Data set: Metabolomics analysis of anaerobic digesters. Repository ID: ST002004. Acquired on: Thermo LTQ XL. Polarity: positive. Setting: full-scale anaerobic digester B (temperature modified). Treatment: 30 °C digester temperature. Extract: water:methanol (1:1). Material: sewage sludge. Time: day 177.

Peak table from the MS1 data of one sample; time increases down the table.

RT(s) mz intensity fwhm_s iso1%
807 123.091 3.3e5 6 -
807 325.072 4.0e4 12 -
807 98.975 7.8e3 16 -
808 202.969 1.3e4 6 -
808 164.140 1.1e4 11 -
809 206.059 1.1e4 7 -
810 158.996 2.4e5 4 -
810 309.099 3.6e4 16 -
810 289.113 1.4e4 14 -
810 117.113 8.9e3 12 -
810 305.157 8.8e3 8 -
810 168.123 7.7e3 9 -
811 131.117 9.1e4 13 -
811 200.028 2.9e4 5 -
811 474.975 1.6e4 24 -
811 420.970 1.1e4 16 -
811 83.060 9.1e3 10 -
812 196.952 3.4e5 5 -
812 180.978 3.1e5 6 -
812 158.012 2.1e5 22 -
812 222.005 8.9e4 6 -
812 200.017 2.6e4 8 -
812 201.020 9.9e3 6 -
813 98.975 2.7e4 5 -
813 241.528 2.1e4 28 -
813 567.328 1.5e4 33 -
813 436.944 1.4e4 22 -
813 496.955 1.0e4 13 -
813 256.948 9.7e3 11 -
813 301.984 9.0e3 4 -
813 455.347 7.5e3 12 -
814 338.967 7.1e4 63 -
814 218.996 2.1e4 5 -
814 192.544 1.2e4 12 -
814 90.525 1.2e4 34 -
814 280.954 9.0e3 8 -
814 165.109 3.1e5 22 -
814 278.955 5.8e4 44 -
814 384.082 4.2e4 33 -
814 158.984 2.1e4 8 -
814 391.284 1.3e4 41 -
814 200.041 1.1e4 8 -
814 81.520 9.9e3 12 -
814 502.373 9.7e3 19 -
814 314.923 8.7e3 9 -
815 240.999 9.3e4 117 -
815 261.047 1.2e4 12 -
815 277.478 8.8e3 15 -
816 100.112 9.5e3 12 -
816 464.305 8.9e3 16 -
816 166.116 8.0e3 16 -
816 194.602 7.8e3 32 -
817 274.187 2.4e4 10 -
817 143.994 8.8e3 7 -
818 339.971 1.1e4 20 -
818 200.031 1.1e4 16 -
818 60.057 8.6e3 4 -
818 386.073 7.5e3 5 -
819 105.042 2.8e4 7 -
819 158.985 1.7e4 28 -
819 159.999 1.4e4 12 -
819 200.033 1.4e4 6 -
819 262.042 1.3e4 10 -
819 167.110 1.2e4 8 -
819 59.061 9.8e3 12 -
820 289.112 1.2e4 14 -
820 139.992 9.7e3 12 -
821 158.987 1.3e4 13 -
821 274.274 1.2e4 4 -
822 123.091 3.7e5 28 -
822 325.072 3.2e4 5 -
822 260.196 3.1e4 18 -
822 104.107 2.6e4 13 -
823 200.018 2.4e4 8 -
823 200.013 1.4e4 12 -
823 60.045 1.0e4 6 -
823 181.981 9.0e3 9 -
824 64.016 1.6e4 9 -
825 455.347 8.3e3 6 -
826 165.109 3.3e5 4 -
826 309.095 1.3e4 8 -
826 217.104 1.2e4 28 -
826 320.094 1.1e4 11 -
826 269.100 9.4e3 8 -
826 402.047 9.3e3 7 -
826 202.969 8.9e3 7 -
826 83.060 8.6e3 16 -
826 256.945 8.5e3 18 -
827 178.125 5.0e4 65 -
827 104.107 2.8e4 14 -
827 139.989 1.4e4 6 -
827 96.922 1.1e4 9 -
827 305.157 7.5e3 8 -
828 98.975 1.7e4 10 -
828 117.113 9.3e3 16 -
829 164.107 8.3e4 12 -
829 164.103 3.4e4 9 -
829 325.072 3.2e4 9 -
829 286.107 2.2e4 12 -
829 122.964 8.9e3 14 -
830 166.106 2.0e5 149 -
830 82.026 1.5e4 20 -
830 201.020 1.0e4 8 -
830 202.056 8.0e3 8 -
830 139.992 8.0e3 9 -
831 289.113 9.8e3 6 -
831 375.250 9.0e3 10 -
831 256.939 8.4e3 17 -
832 257.968 8.5e3 7 -
833 326.068 2.8e4 24 -
833 158.000 1.1e4 7 -
833 199.180 8.6e3 12 -
834 105.042 3.0e4 13 -
834 197.955 1.1e4 12 -
834 192.544 8.9e3 12 -
834 185.021 7.5e3 13 -
835 164.140 1.4e4 16 -
835 496.956 9.6e3 15 -
836 192.052 1.5e4 25 -
837 112.896 1.0e4 7 -
838 98.975 2.6e4 10 -
838 222.152 8.5e3 8 -
838 158.996 3.0e5 4 -
838 286.107 1.4e4 14 -
839 200.031 1.4e4 14 -
840 200.041 1.5e4 25 -
841 199.001 2.2e4 16 -
841 146.099 1.4e4 27 -
841 199.180 9.1e3 7 -
841 168.123 8.1e3 9 -
842 164.140 1.9e4 11 -
842 310.092 1.6e4 29 -
842 124.087 1.5e4 22 -
842 307.488 1.3e4 21 -
842 502.372 1.2e4 20 -
844 158.012 1.9e5 13 -
844 325.073 3.1e4 20 -
844 139.991 1.3e4 10 -
844 207.159 9.8e3 27 -
844 420.969 8.7e3 6 -
845 268.096 2.8e4 7 -
845 105.042 2.2e4 16 -
845 118.086 1.9e4 10 -
845 96.921 1.9e4 15 -
845 131.162 1.1e4 20 -
845 213.934 1.1e4 42 -
845 572.941 1.1e4 9 -
845 277.477 1.0e4 18 -
845 222.026 8.3e3 8 -
845 201.020 7.6e3 9 -
846 123.091 3.8e5 11 -
846 82.026 1.1e4 4 -
846 212.087 9.3e3 19 -
846 88.075 1.2e5 148 -
846 164.080 1.8e4 29 -
846 268.103 1.6e4 18 -
846 166.116 9.0e3 22 -
846 289.112 7.6e3 10 -
847 464.306 1.2e4 8 -
847 60.057 1.0e4 16 -
847 155.154 7.7e3 12 -
848 164.106 7.9e4 11 -
848 268.098 1.7e4 7 -
848 326.065 1.2e4 15 -
848 243.287 1.1e4 9 -
848 197.960 9.4e3 19 -
849 192.141 8.2e4 43 -
849 81.987 4.9e4 22 -
849 200.019 3.2e4 29 -
849 98.975 3.1e4 12 -
849 286.106 1.9e4 21 -
849 309.098 1.7e4 18 -
849 164.140 1.7e4 5 -
849 324.061 1.1e4 19 -
849 139.991 9.9e3 17 -
850 114.091 1.8e4 26 -
850 146.095 1.7e4 16 -
850 273.167 8.0e3 10 -
851 286.122 1.4e4 9 -
851 256.939 1.3e4 26 -
852 199.180 8.6e3 5 -
852 223.009 7.7e3 11 -
853 165.109 3.1e5 19 -
853 164.106 6.8e4 7 -
853 139.990 1.2e4 43 -
853 420.279 1.1e4 11 -
854 164.114 5.7e4 4 -
854 256.946 9.5e3 5 -
854 82.026 7.9e3 5 -
854 147.097 7.8e3 8 -
854 104.992 4.0e4 22 -
854 124.086 1.6e4 22 -
854 288.117 1.2e4 36 -
855 98.975 3.3e4 12 -
855 309.098 1.6e4 11 -
855 164.140 1.4e4 15 -
855 59.062 7.6e3 8 -
856 158.012 2.1e5 15 5
856 286.119 3.5e4 9 -
856 158.984 2.4e4 18 -
